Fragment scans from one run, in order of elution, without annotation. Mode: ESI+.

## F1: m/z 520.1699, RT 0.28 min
-----
88.0399[29],
120.0118[8],
132.0479[3],
137.0144[13],
161.0271[11],
178.0536[100],
179.0564[9],
180.0502[5]
-----

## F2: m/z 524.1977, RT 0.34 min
-----
119.0499[4],
123.0439[10],
136.0759[73],
137.0787[7],
147.0443[9],
165.0552[95],
166.0588[9],
178.0536[5],
182.0817[100],
183.0836[11]
-----

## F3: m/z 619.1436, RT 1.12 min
-----
247.0640[5],
289.9470[5],
329.0494[6],
331.9566[10],
347.0590[30],
348.0590[4],
349.9684[5],
351.9585[7],
353.9550[6],
365.0704[6],
393.9705[22],
413.9758[18],
415.9727[14],
455.9867[16],
457.9858[6],
475.9927[22],
477.9881[35],
494.0040[6],
540.0054[100],
541.0136[9],
558.0145[35],
619.1447[6]
-----

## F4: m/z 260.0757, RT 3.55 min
-----
73.0122[5],
99.0257[5],
102.9673[100],
103.9749[23],
104.9619[4],
111.0261[22],
112.0277[4]
-----

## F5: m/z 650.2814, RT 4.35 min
-----
115.0752[5],
127.0413[7],
145.0497[8],
253.1966[19],
254.2066[6],
263.0576[10],
271.2064[19],
279.0418[9],
337.1085[35],
338.1145[8],
353.1011[9],
363.0594[10],
381.0740[5],
415.3239[6],
423.0779[11],
488.1778[5],
525.1212[12],
543.1264[7],
560.7440[9],
585.1326[27],
586.1296[8],
650.2802[100]
-----

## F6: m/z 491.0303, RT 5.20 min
-----
110.9884[14],
111.9951[40],
142.9595[22],
185.0061[7],
215.9699[10],
257.0094[100],
258.0111[11],
259.0032[11]
-----

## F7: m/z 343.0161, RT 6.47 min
-----
73.0113[8],
99.0267[7],
105.0273[3],
111.0261[12],
112.0312[4],
113.0422[100],
114.0456[11],
115.0370[4],
130.0455[8],
142.9978[6],
144.0051[4],
145.0117[15],
161.0105[8],
176.9877[4]
-----

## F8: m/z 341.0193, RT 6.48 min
-----
79.0561[5],
97.0137[5],
111.0252[10],
112.0354[8],
113.0418[100],
115.0389[12],
142.9993[5],
145.0125[20],
147.0109[5],
153.0723[4],
161.0085[8],
176.9825[5]
-----

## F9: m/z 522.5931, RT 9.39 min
-----
522.5106[4],
522.5971[100]
-----

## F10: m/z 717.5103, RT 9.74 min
-----
121.1013[4],
175.1342[6],
184.0762[6],
233.1768[6],
306.2798[5],
313.2704[5],
389.2514[5],
461.2045[4],
505.3408[4],
563.3770[4],
575.5036[100],
576.5093[35],
577.5219[11],
578.5207[5],
595.4818[5],
621.4218[8]
-----

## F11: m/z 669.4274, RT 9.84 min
-----
87.0435[6],
313.2725[10],
573.4829[5],
575.5063[12],
622.0201[8],
646.9346[8],
667.4122[19],
669.4299[100]
-----

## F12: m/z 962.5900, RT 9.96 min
-----
335.2642[1],
681.3466[7],
682.3483[2],
683.3571[5],
684.3656[1],
736.5289[1],
799.5336[1],
962.5892[100]
-----

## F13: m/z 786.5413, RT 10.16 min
-----
184.0739[100],
185.0787[6],
335.2579[3],
599.5048[5],
784.5826[7],
786.5381[63]
-----

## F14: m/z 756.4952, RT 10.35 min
-----
125.0014[5],
183.0429[3],
184.0730[100],
263.2286[4],
313.2728[4],
337.2718[7],
475.2886[3],
575.5065[26],
576.5126[9],
603.5369[27],
604.5421[9],
631.5645[18],
632.5771[9],
756.4919[68]
-----

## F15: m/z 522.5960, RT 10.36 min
-----
270.3104[2],
522.5982[100]
-----

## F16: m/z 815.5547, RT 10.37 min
-----
117.0913[4],
135.1172[2],
184.0731[28],
185.0794[4],
337.1106[3],
631.5610[3],
685.6082[2],
686.6164[5],
687.6274[7],
688.6189[3],
692.6549[3],
795.5402[2],
815.5588[100]
-----

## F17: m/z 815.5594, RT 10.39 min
-----
184.0735[46],
185.0803[3],
313.2023[3],
337.1016[4],
505.3394[4],
631.5690[3],
671.6023[3],
686.6122[10],
687.6273[6],
692.6599[4],
812.6019[3],
815.5575[100]
-----

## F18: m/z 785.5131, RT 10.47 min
-----
184.0740[100],
185.0777[6],
207.9996[3],
475.2812[4],
657.5774[6],
782.5731[3],
785.5128[88]
-----

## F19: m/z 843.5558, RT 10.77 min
-----
87.0428[3],
115.0768[3],
200.1243[4],
417.2461[3],
475.2846[4],
533.3152[2],
591.3791[4],
599.4859[3],
707.4524[2],
821.0554[2],
823.5210[2],
841.5803[3],
843.5536[100]
-----

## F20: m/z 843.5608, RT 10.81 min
-----
87.0456[5],
99.0814[3],
200.1212[5],
337.2752[3],
359.2064[2],
417.2454[3],
418.2572[2],
475.2828[5],
533.3338[4],
591.3776[3],
599.5060[5],
600.4990[2],
649.4104[3],
675.5517[2],
707.4519[4],
765.5009[5],
766.4918[2],
820.5400[2],
821.5549[2],
823.5389[3],
843.5539[100]
-----

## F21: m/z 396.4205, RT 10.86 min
-----
172.1704[12],
396.4211[100]
-----

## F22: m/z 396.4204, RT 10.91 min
-----
144.1374[21],
396.4191[100]
-----

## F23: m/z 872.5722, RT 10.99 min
-----
87.0450[4],
99.0830[2],
157.1224[2],
184.0737[2],
229.1440[2],
417.2421[3],
418.2427[2],
475.2900[3],
531.3088[2],
533.3233[3],
591.3682[4],
649.4235[5],
685.6191[2],
707.4557[4],
765.5074[2],
823.5430[4],
849.5701[3],
870.0897[3],
872.5738[100]
-----

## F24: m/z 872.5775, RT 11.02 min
-----
87.0452[6],
591.3752[4],
649.4176[5],
765.4931[3],
870.5987[6],
872.5724[100]
-----

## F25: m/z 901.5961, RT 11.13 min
-----
87.0447[3],
99.0797[1],
157.1193[1],
200.1228[3],
203.1241[1],
417.2422[3],
475.2887[3],
533.3387[4],
534.3305[2],
591.3716[3],
649.4097[3],
650.4124[2],
707.4518[4],
765.4968[2],
823.5254[2],
881.5910[2],
899.1380[2],
899.6272[2],
901.5952[100]
-----

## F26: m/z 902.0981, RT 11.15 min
-----
87.0454[4],
99.0802[3],
200.1238[2],
229.1393[2],
417.2490[3],
418.2481[2],
475.2904[6],
533.3345[4],
591.3725[4],
649.4179[3],
707.4531[5],
765.4908[3],
766.5018[2],
823.5415[1],
881.5670[2],
899.1270[3],
899.6404[3],
902.0989[100]
-----

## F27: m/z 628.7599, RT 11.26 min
-----
389.2531[5],
447.2907[5],
496.3387[5],
626.3049[4],
628.7581[100]
-----

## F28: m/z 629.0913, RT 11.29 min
-----
438.2878[6],
629.0900[100]
-----

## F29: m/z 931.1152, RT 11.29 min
-----
87.0461[4],
99.0809[3],
117.0914[3],
157.1057[2],
157.1232[4],
341.1978[2],
359.2035[5],
475.2939[3],
591.3710[4],
592.3621[2],
649.4150[4],
707.4627[5],
762.4802[2],
765.4912[2],
881.5827[2],
907.6401[2],
908.1215[2],
928.1395[4],
928.6406[5],
929.1379[3],
931.1191[100]
-----

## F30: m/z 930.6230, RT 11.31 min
-----
87.0449[3],
99.0807[2],
117.0919[2],
157.1213[2],
203.1297[2],
417.2444[3],
475.2888[2],
505.3358[2],
533.3351[2],
591.3791[3],
592.3776[2],
649.4126[4],
650.4247[2],
707.4506[3],
762.4962[2],
765.4907[3],
823.5421[3],
881.5869[4],
907.6246[2],
928.1296[2],
928.6291[3],
930.6177[100]
-----

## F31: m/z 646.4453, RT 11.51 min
-----
337.1052[100],
496.3235[50],
505.3293[59],
621.4251[65],
632.4179[91],
632.7509[58],
643.4348[53]
-----

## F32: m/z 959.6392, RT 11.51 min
-----
87.0432[3],
117.0929[3],
157.1236[3],
175.1362[4],
200.1221[3],
475.2831[4],
533.3295[3],
591.3717[5],
649.4054[4],
679.4578[2],
707.4467[2],
708.4643[3],
823.5421[4],
881.5973[3],
957.1636[3],
957.6588[4],
959.6385[100]
-----

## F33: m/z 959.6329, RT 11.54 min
-----
87.0448[2],
200.1194[3],
591.3669[3],
649.4154[3],
707.4501[2],
708.4511[2],
737.5003[2],
765.4807[2],
795.5425[2],
823.5441[3],
957.1683[3],
957.6604[3],
959.6380[100]
-----

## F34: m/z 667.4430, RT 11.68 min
-----
371.2438[5],
613.4967[7],
667.4453[100]
-----

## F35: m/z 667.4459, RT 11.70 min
-----
438.8008[3],
475.2888[3],
496.3275[4],
510.3292[3],
533.3240[5],
568.3743[4],
613.4802[4],
648.4662[3],
651.7665[3],
667.4420[100]
-----

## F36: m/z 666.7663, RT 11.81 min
-----
383.1342[6],
438.2946[6],
439.2033[19],
440.2063[22],
495.2679[73],
496.2681[28],
505.3362[5],
525.8425[6],
551.3310[42],
552.3299[20],
553.3334[7],
607.3919[29],
608.3927[23],
651.4337[8],
663.4573[9],
664.3500[5],
664.4567[15],
666.7723[100]
-----

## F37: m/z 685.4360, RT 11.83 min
-----
685.4359[100]
-----

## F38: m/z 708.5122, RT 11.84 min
-----
439.2074[6],
495.2660[58],
496.2708[21],
497.2720[5],
551.3282[92],
552.3307[36],
553.3318[7],
607.3911[100],
608.3928[34],
609.3995[8],
663.4535[87],
664.4576[44],
665.4604[10],
687.4703[4]
-----

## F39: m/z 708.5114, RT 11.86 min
-----
439.2011[9],
495.2648[66],
496.2700[22],
497.2806[3],
551.3282[97],
552.3342[26],
553.3343[6],
607.3906[100],
608.3951[38],
609.3983[5],
663.4520[71],
664.4573[31],
665.4645[8],
705.7855[5],
708.5121[3]
-----

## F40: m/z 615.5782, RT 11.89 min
-----
573.3533[3],
615.5811[100]
-----

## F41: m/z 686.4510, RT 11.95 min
-----
87.0447[4],
394.2449[4],
533.3199[3],
559.5160[4],
591.3668[4],
670.7835[3],
671.1092[7],
683.3648[3],
686.4488[100]
-----

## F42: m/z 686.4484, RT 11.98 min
-----
510.3324[4],
559.5176[6],
560.5196[3],
615.4901[4],
671.1047[4],
671.4550[4],
686.4472[100]
-----

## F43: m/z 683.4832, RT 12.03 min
-----
438.7887[7],
615.4959[100],
616.4985[38],
617.5005[12],
670.7830[5],
671.7804[6]
-----

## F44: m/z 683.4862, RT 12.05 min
-----
423.2625[9],
525.3439[10],
615.4987[100],
616.5037[46],
670.7698[8],
671.1161[9],
679.4432[7],
680.4648[13],
681.4075[8]
-----

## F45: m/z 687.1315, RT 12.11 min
-----
409.2638[3],
409.7671[2],
438.2866[4],
452.7889[3],
467.3040[4],
563.3768[3],
615.4913[12],
616.4944[15],
617.5107[5],
685.4359[24],
687.1346[100]
-----

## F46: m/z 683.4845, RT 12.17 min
-----
90.9768[6],
615.4938[100],
616.4047[4],
616.4955[34],
617.5056[8],
681.4194[6]
-----

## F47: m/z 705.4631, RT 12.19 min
-----
551.3285[5],
641.5084[10],
642.5268[5],
686.8032[6],
690.1217[5],
690.7933[5],
705.4653[100]
-----

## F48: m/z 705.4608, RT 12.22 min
-----
385.2381[5],
418.2502[5],
690.4612[9],
705.4645[100]
-----

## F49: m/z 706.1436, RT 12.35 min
-----
690.1368[7],
706.1465[100]
-----

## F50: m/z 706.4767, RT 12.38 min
-----
612.4245[6],
706.4786[100]
-----

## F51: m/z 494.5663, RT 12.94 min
-----
491.2967[5],
494.5657[100]
-----

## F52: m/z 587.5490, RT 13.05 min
-----
587.3873[1],
587.5488[100]
-----

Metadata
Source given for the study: food metagenome
Mass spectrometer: maXis
Method: dilution 1x
Material: garlic
Title: GFOP - subsets - Qemistree
